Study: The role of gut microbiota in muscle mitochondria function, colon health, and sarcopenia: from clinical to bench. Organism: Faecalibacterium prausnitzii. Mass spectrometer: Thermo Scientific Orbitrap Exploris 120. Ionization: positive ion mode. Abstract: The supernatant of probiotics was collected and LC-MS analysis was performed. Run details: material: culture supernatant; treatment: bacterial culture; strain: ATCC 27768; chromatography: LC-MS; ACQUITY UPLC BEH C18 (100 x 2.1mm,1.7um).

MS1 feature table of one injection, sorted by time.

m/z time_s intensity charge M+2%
485.3 157 4.9e5 - -
764.4 157 4.7e5 - -
364.2 157 4.5e5 - -
695.3 157 4.3e5 - -
774.4 157 4.1e5 - -
458.2 157 3.7e6 1 -
103.1 157 3.3e6 - -
72.1 157 3.1e6 - -
259.2 157 3.0e6 - -
417.2 157 1.4e6 - -
306.1 157 1.3e6 - -
333.2 157 1.0e6 - -
366.2 157 8.0e5 - -
274.2 158 3.2e6 1 -
569.3 158 3.0e6 - -
456.3 158 2.8e6 1 -
86.1 158 2.7e6 - -
661.4 158 2.7e6 1 -
433.3 158 1.9e6 - -
262.1 158 1.6e6 - -
279.1 158 1.5e6 - -
313.1 158 1.5e6 - -
107.0 158 1.4e6 - -
264.1 158 1.4e6 - -
299.2 158 1.3e6 - -
604.3 158 1.3e6 - -
588.3 158 1.1e6 - -
377.2 158 1.0e6 - -
324.2 158 9.9e5 - -
512.3 158 8.7e5 - -
272.2 158 7.0e5 - -
85.1 158 6.0e5 - -
296.2 158 5.9e5 - -
666.4 158 5.8e5 - -
354.1 158 5.3e5 - -
242.1 159 3.5e6 - -
237.1 159 2.4e6 - -
548.3 159 2.1e6 - -
157.1 159 1.5e6 - -
185.1 159 1.4e6 - -
277.1 159 9.5e5 - -
466.2 159 7.6e5 - -
440.3 160 3.6e6 - -
378.2 160 3.0e6 - -
479.3 160 2.9e6 1 -
698.4 160 2.9e6 - -
201.1 160 2.6e6 - -
415.3 160 2.5e6 - -
170.1 160 2.2e6 - -
428.2 160 2.0e6 - -
490.3 160 1.8e6 - -
316.2 160 1.7e6 - -
241.1 160 1.7e6 - -
976.5 160 1.5e6 1 -
554.3 160 1.3e6 - -
1013.5 160 1.3e6 - -
351.2 160 1.3e6 - -
478.3 160 1.1e6 - -
376.1 160 9.0e5 - -
286.2 160 8.8e5 - -
367.2 160 8.6e5 - -
308.1 160 7.7e5 - -
732.4 160 4.8e5 - -
175.1 161 3.6e6 - -
533.3 161 2.6e6 - -
447.2 161 2.6e6 - -
135.1 161 1.7e6 - -
311.2 161 1.5e6 - -
718.4 161 1.2e6 - -
375.2 161 1.2e6 - -
431.2 161 2.9e6 - -
194.2 161 1.4e6 - -
322.1 161 6.1e5 - -
403.3 162 3.1e6 - -
423.2 162 1.9e6 - -
600.2 162 1.8e6 1 -
787.5 162 1.7e6 - -
578.4 162 1.5e6 - -
724.4 162 1.2e6 - -
599.4 162 9.6e5 - -
444.2 162 8.8e5 - -
780.4 162 8.3e5 - -
449.2 162 6.3e5 - -
855.5 162 3.5e5 - -
207.1 163 1.8e6 - -
76.6 163 1.6e6 - -
419.2 163 1.1e6 - -
76.7 163 5.4e5 - -
84.1 163 3.1e5 - -
461.2 163 2.5e6 - -
300.2 163 2.0e6 - -
783.4 163 1.1e6 1 -
150.1 163 9.8e5 - -
346.2 163 9.8e5 - -
800.5 163 9.8e5 - -
630.4 163 8.4e5 - -
153.1 163 2.9e5 - -
280.1 165 2.8e6 - -
140.1 165 2.1e6 - -
348.2 165 4.6e5 - -
